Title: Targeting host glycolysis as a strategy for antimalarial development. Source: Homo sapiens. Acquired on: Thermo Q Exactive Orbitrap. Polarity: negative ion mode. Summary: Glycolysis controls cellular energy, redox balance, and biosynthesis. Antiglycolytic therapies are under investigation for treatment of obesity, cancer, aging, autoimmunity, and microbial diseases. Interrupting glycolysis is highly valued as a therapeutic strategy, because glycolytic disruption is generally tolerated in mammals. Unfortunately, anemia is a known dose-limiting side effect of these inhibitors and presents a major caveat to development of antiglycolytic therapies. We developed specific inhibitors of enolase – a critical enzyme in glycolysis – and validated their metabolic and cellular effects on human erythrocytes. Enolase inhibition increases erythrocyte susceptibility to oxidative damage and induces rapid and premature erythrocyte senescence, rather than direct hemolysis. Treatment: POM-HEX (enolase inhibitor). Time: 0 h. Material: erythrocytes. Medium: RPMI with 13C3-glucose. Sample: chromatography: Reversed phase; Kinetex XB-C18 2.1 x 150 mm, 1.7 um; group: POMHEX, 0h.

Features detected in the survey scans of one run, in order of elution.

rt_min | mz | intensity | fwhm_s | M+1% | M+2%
0.36 | 152.001 | 9.4e3 | 35 | - | -
0.36 | 151.014 | 7.3e3 | 5 | - | -
0.37 | 106.917 | 1.0e4 | 12 | - | -
0.37 | 86.000 | 9.8e3 | 11 | - | -
0.37 | 157.011 | 9.6e3 | 16 | - | -
0.37 | 142.995 | 8.2e3 | 12 | - | -
0.37 | 183.138 | 7.8e3 | 7 | - | -
0.38 | 80.964 | 9.1e3 | 8 | - | -
0.38 | 180.066 | 8.9e3 | 17 | - | -
0.38 | 133.013 | 8.7e3 | 6 | - | -
0.38 | 208.072 | 8.4e3 | 34 | - | -
0.39 | 116.919 | 1.1e4 | 21 | - | -
0.39 | 118.931 | 8.0e3 | 19 | - | -
0.41 | 119.008 | 1.0e4 | 60 | - | -
0.41 | 123.030 | 8.6e3 | 5 | - | -
0.42 | 211.133 | 8.4e3 | 11 | - | -
0.43 | 159.065 | 8.8e3 | 9 | - | -
0.43 | 185.056 | 8.0e3 | 5 | - | -
0.43 | 92.032 | 6.5e3 | 6 | - | -
0.45 | 89.924 | 9.7e3 | 14 | - | -
0.45 | 138.038 | 7.0e3 | 12 | - | -
0.47 | 160.060 | 8.1e3 | 6 | - | -
0.47 | 171.065 | 7.6e3 | 5 | - | -
0.47 | 121.050 | 7.5e3 | 14 | - | -
0.47 | 123.038 | 6.9e3 | 5 | - | -
0.48 | 148.039 | 8.6e3 | 25 | - | -
0.48 | 192.077 | 8.1e3 | 12 | - | -
0.50 | 73.039 | 8.4e3 | 18 | - | -
0.50 | 137.071 | 7.0e3 | 5 | - | -
0.51 | 149.023 | 8.2e3 | 8 | - | -
0.52 | 151.014 | 7.6e3 | 14 | - | -
0.52 | 186.051 | 6.8e3 | 5 | - | -
0.54 | 264.160 | 8.3e3 | 10 | - | -
0.54 | 140.082 | 6.9e3 | 11 | - | -
0.55 | 305.023 | 8.8e3 | 8 | - | -
0.55 | 183.040 | 8.3e3 | 10 | - | -
0.56 | 183.138 | 6.7e3 | 7 | - | -
0.56 | 194.081 | 6.2e3 | 8 | - | -
0.57 | 80.964 | 6.3e3 | 7 | - | -
0.60 | 143.009 | 9.9e3 | 19 | - | -
0.60 | 167.081 | 7.7e3 | 34 | - | -
0.61 | 157.011 | 9.6e3 | 5 | - | -
0.61 | 185.056 | 7.8e3 | 25 | - | -
0.63 | 143.990 | 1.0e4 | 22 | - | -
0.63 | 211.072 | 7.2e3 | 15 | - | -
0.63 | 165.058 | 6.6e3 | 6 | - | -
0.63 | 142.995 | 6.6e3 | 12 | - | -
0.64 | 94.039 | 9.5e3 | 25 | - | -
0.64 | 167.056 | 9.3e3 | 10 | - | -
0.64 | 142.974 | 8.4e3 | 10 | - | -
0.64 | 163.039 | 7.6e3 | 17 | - | -
0.65 | 198.051 | 7.8e3 | 30 | - | -
0.65 | 242.220 | 6.8e3 | 11 | - | -
0.65 | 121.024 | 5.9e3 | 6 | - | -
0.66 | 168.065 | 1.0e4 | 42 | - | -
0.66 | 123.038 | 7.1e3 | 5 | - | -
0.66 | 83.049 | 6.6e3 | 8 | - | -
0.68 | 187.133 | 9.7e3 | 4 | - | -
0.68 | 61.988 | 8.5e3 | 11 | - | -
0.68 | 134.060 | 7.7e3 | 13 | - | -
0.68 | 253.119 | 7.5e3 | 5 | - | -
0.69 | 318.974 | 9.5e3 | 16 | - | -
0.69 | 142.013 | 9.1e3 | 15 | - | -
0.69 | 121.050 | 6.9e3 | 3 | - | -
0.70 | 155.070 | 9.9e3 | 30 | - | -
0.70 | 235.961 | 7.8e3 | 3 | - | -
0.70 | 124.003 | 7.7e3 | 6 | - | -
0.72 | 143.081 | 1.0e4 | 46 | - | -
0.72 | 106.917 | 9.4e3 | 19 | - | -
0.72 | 264.160 | 8.0e3 | 18 | - | -
0.72 | 148.039 | 7.5e3 | 29 | - | -
0.73 | 90.922 | 6.3e3 | 4 | - | -
0.74 | 172.097 | 9.8e3 | 21 | - | -
0.74 | 175.995 | 7.9e3 | 16 | - | -
0.75 | 108.055 | 7.2e3 | 24 | - | -
0.75 | 163.075 | 6.9e3 | 9 | - | -
0.78 | 82.016 | 6.6e3 | 9 | - | -
0.79 | 171.047 | 8.2e3 | 5 | - | -
0.79 | 183.040 | 7.4e3 | 11 | - | -
0.81 | 171.065 | 8.8e3 | 16 | - | -
0.81 | 167.056 | 8.3e3 | 7 | - | -
0.81 | 195.051 | 6.5e3 | 3 | - | -
0.82 | 208.061 | 9.6e3 | 18 | - | -
0.82 | 180.066 | 8.2e3 | 21 | - | -
0.83 | 151.014 | 8.4e3 | 14 | - | -
0.83 | 123.030 | 7.8e3 | 12 | - | -
0.84 | 163.039 | 9.3e3 | 8 | - | -
0.84 | 275.966 | 9.1e3 | 21 | - | -
0.84 | 184.035 | 8.8e3 | 8 | - | -
0.84 | 428.873 | 8.5e3 | 10 | - | -
0.84 | 148.024 | 7.6e3 | 10 | - | -
0.84 | 177.066 | 7.4e3 | 7 | - | -
0.84 | 141.010 | 6.8e3 | 13 | - | -
0.84 | 165.029 | 6.3e3 | 9 | - | -
0.86 | 73.039 | 8.9e3 | 21 | - | -
0.87 | 131.008 | 1.0e4 | 53 | - | -
0.87 | 186.051 | 8.6e3 | 16 | - | -
0.87 | 187.133 | 7.4e3 | 8 | - | -
0.87 | 115.002 | 6.4e3 | 5 | - | -
0.87 | 223.028 | 6.3e3 | 5 | - | -
